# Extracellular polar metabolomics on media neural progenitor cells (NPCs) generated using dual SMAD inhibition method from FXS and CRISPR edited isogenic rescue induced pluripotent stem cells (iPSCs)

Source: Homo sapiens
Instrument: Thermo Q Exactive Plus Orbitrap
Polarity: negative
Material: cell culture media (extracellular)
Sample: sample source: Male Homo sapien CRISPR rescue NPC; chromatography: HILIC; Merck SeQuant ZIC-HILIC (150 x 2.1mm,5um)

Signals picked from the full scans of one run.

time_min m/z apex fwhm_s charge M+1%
7.39 182.824 1.2e6 11 - -
7.41 210.931 4.2e6 19 - -
7.41 126.935 1.7e6 10 - -
7.41 96.968 1.6e6 9 - -
7.41 260.998 1.2e6 7 1 6
7.43 107.035 5.7e6 4 - -
7.43 145.051 2.4e6 6 - -
7.43 148.051 1.5e6 6 - -
7.43 121.051 1.4e6 6 - -
7.43 133.051 1.4e6 6 - -
7.43 136.050 1.3e6 6 - -
7.43 122.035 1.3e6 6 - -
7.43 92.024 1.3e6 6 - -
7.43 157.051 1.3e6 10 - -
7.43 134.035 1.2e6 10 - -
7.43 171.067 1.2e6 10 - -
7.43 130.040 1.2e6 10 - -
7.43 163.061 1.2e6 6 - -
7.43 91.029 1.1e6 9 - -
7.43 90.008 1.1e6 10 - -
7.43 209.934 1.0e6 19 - -
7.43 159.067 1.0e6 10 - -
7.43 175.062 8.5e5 6 - -
7.43 186.078 8.1e5 10 - -
7.43 93.008 8.1e5 9 - -
7.43 147.067 7.7e5 9 - -
7.43 150.066 7.6e5 6 - -
7.46 208.934 1.0e7 19 - -
7.46 162.841 1.2e6 20 - -
7.46 164.839 1.1e6 20 - -
7.46 138.874 8.2e5 13 - -
7.46 312.908 1.1e6 13 1 24
7.48 217.048 2.4e7 13 1 7
7.48 285.046 3.4e6 10 1 6
7.48 330.919 1.2e6 13 1 26
7.51 130.888 1.2e7 17 1 11
7.51 128.891 1.1e7 17 - -
7.51 181.071 5.0e6 13 1 7
7.51 406.902 1.8e6 13 1 21
7.51 94.924 1.3e6 9 - -
7.51 258.921 1.2e6 13 - -
7.51 84.942 9.8e5 10 - -
7.51 134.882 9.6e5 16 - -
7.51 284.049 7.9e5 11 - -
7.53 233.924 8.3e5 14 - -
7.55 232.924 5.0e6 14 - -
7.56 237.091 8.1e6 3 1 8
7.56 286.912 4.1e6 14 - -
7.56 288.909 1.8e6 14 - -
7.58 96.968 3.2e6 14 - -
7.58 92.927 1.9e6 14 - -
7.58 310.902 7.9e5 13 - -
7.60 132.885 5.4e6 17 - -
7.60 129.892 1.4e6 17 - -
7.60 98.966 1.3e6 16 - -
7.60 84.942 1.2e6 6 - -
7.63 117.018 6.1e6 20 1 6
7.63 89.023 5.7e6 21 - -
7.63 128.034 5.0e6 13 - -
7.63 82.945 2.0e6 19 - -
7.63 302.066 1.8e6 15 1 13
7.63 377.086 7.7e5 9 1 13
7.63 283.030 1.2e6 7 1 4
7.65 126.935 4.7e6 21 1 3
7.65 319.006 1.6e6 7 1 15
7.65 129.031 1.0e6 20 1 18
7.67 94.979 1.8e7 6 - -
7.67 75.007 2.3e6 147 1 3
7.67 160.841 9.4e5 11 - -
7.67 73.028 8.9e5 11 - -
7.67 132.867 8.2e5 30 - -
7.70 215.032 1.0e8 17 1 7
7.70 197.807 1.3e6 10 - -
7.70 195.810 1.1e6 9 - -
7.70 162.838 9.1e5 29 - -
7.72 134.046 1.0e7 9 - -
7.72 199.804 7.8e5 9 - -
7.77 89.023 7.9e6 9 - -
7.77 293.010 2.7e6 14 1 6
7.79 132.056 2.0e6 10 1 7
7.84 125.023 2.8e6 6 - -
7.84 74.023 1.8e6 17 - -
7.84 83.024 1.6e6 10 - -
7.84 148.051 9.4e5 10 - -
7.84 97.028 7.5e5 13 - -
7.86 118.050 1.6e7 14 1 5
7.86 106.040 8.5e6 10 1 7
7.86 107.035 4.3e6 14 1 4
7.86 109.039 2.4e6 24 - -
7.86 145.051 1.9e6 10 1 7
7.86 87.007 1.5e6 16 - -
7.86 91.029 1.0e6 7 - -
7.86 121.051 9.2e5 23 - -
7.86 157.051 9.1e5 10 - -
7.86 136.050 8.5e5 18 - -
7.86 122.035 8.4e5 10 - -
7.89 298.114 3.6e6 11 1 11
7.89 83.012 7.9e5 14 - -
7.91 154.061 3.7e7 16 1 7
7.91 89.023 9.0e6 9 - -
7.93 76.969 7.2e6 9 - -
7.93 93.044 8.2e5 14 - -
7.96 334.126 7.8e5 11 1 13
7.98 94.979 2.7e7 14 - -
7.98 71.012 7.5e6 17 - -
7.98 88.039 7.3e6 7 - -
7.98 87.007 2.0e6 7 - -
8.00 107.035 4.4e6 4 - -
8.00 119.034 2.0e6 24 - -
8.00 83.024 1.5e6 11 - -
8.00 97.028 9.7e5 9 - -
8.00 82.028 8.1e5 6 - -
8.00 165.039 7.6e5 25 - -
8.01 237.124 8.4e5 179 - -
8.03 95.979 1.5e6 31 - -
8.03 311.169 8.3e5 21 1 22
8.03 547.169 2.1e6 12 1 21
8.03 401.076 1.1e6 11 1 15
8.05 367.105 2.5e7 14 1 13
8.05 179.055 8.2e6 20 1 7
8.05 366.109 6.2e6 14 - -
8.05 237.091 3.7e6 16 - -
8.05 192.087 1.4e6 48 - -
8.05 95.012 1.3e6 13 - -
8.05 83.012 1.1e6 11 - -
8.05 73.028 1.0e6 24 - -
8.05 72.992 8.5e5 28 - -
8.05 361.007 8.1e5 21 - -
8.08 161.045 1.6e7 38 1 7
8.08 113.023 1.6e7 26 1 6
8.08 89.023 1.2e7 17 - -
8.08 101.023 8.8e6 28 1 4
8.08 85.028 4.7e6 27 1 5
8.08 143.034 4.0e6 28 1 7
8.08 131.034 3.8e6 27 - -
8.08 125.023 3.5e6 11 - -
8.08 97.028 1.0e6 6 - -
8.10 128.053 9.6e5 6 - -
8.10 367.082 1.1e6 10 1 17
8.12 96.976 1.3e6 31 - -
8.12 385.092 8.2e5 8 1 13
8.15 325.125 1.4e7 13 1 13
8.15 76.969 8.9e6 23 - -
8.15 125.023 3.2e6 7 - -
8.15 313.113 2.8e6 18 - -
8.15 129.037 9.7e5 8 - -
8.15 187.072 8.5e5 13 - -
8.17 106.040 4.9e6 6 - -
8.17 107.035 3.4e6 6 1 4
8.17 109.039 2.8e6 17 1 5
8.17 307.115 1.8e6 10 1 16
8.17 145.067 1.7e6 14 - -
8.17 145.052 1.2e6 6 - -
8.19 94.979 3.4e7 11 - -
8.19 124.006 7.9e6 14 - -
8.19 290.088 3.1e6 10 1 12
8.19 146.058 2.2e6 11 - -
8.19 95.979 1.9e6 165 - -
8.19 82.028 1.7e6 8 - -
8.19 101.071 1.5e6 17 - -
8.19 459.170 8.1e5 17 1 31
8.22 145.061 2.8e8 16 1 6
8.22 127.050 2.8e7 16 1 5
8.22 165.018 1.0e6 13 1 10
8.22 124.039 1.0e6 40 - -
8.24 128.034 2.9e7 16 1 6
8.24 131.045 4.3e6 6 - -
8.24 113.034 9.0e5 6 - -
8.26 82.028 1.5e6 13 - -
8.26 125.034 1.3e6 17 - -
8.26 167.043 8.6e5 21 - -
8.26 74.023 8.0e5 6 - -
8.29 94.979 2.3e7 11 - -
8.29 466.124 1.6e6 11 1 17
8.31 75.007 1.7e6 41 - -
8.33 131.045 1.3e7 9 1 4
8.33 134.046 1.2e7 38 - -
8.33 125.023 2.7e6 26 - -
8.33 114.018 1.1e6 13 - -
8.34 487.178 1.2e7 11 1 20
8.34 319.027 1.8e6 24 - -
8.36 113.034 2.2e6 11 - -
8.36 124.039 7.8e5 30 - -
8.36 341.109 3.5e6 13 - -
8.38 106.040 6.7e6 20 1 5
8.38 107.035 4.5e6 27 1 5
8.38 132.056 2.0e6 10 1 7
8.38 145.051 1.6e6 10 - -
8.38 83.024 1.2e6 10 - -
8.38 121.051 8.6e5 10 - -
8.38 121.040 8.3e5 20 - -
8.38 122.035 8.0e5 9 - -
8.39 473.163 2.5e6 9 1 18
8.41 76.969 5.8e6 7 - -
8.41 377.086 1.2e6 14 1 14
8.43 154.946 2.7e6 6 - -
8.50 212.056 7.8e5 17 - -
8.53 104.034 1.0e7 6 - -
8.53 76.969 5.7e6 9 - -
8.53 74.023 2.6e6 6 - -
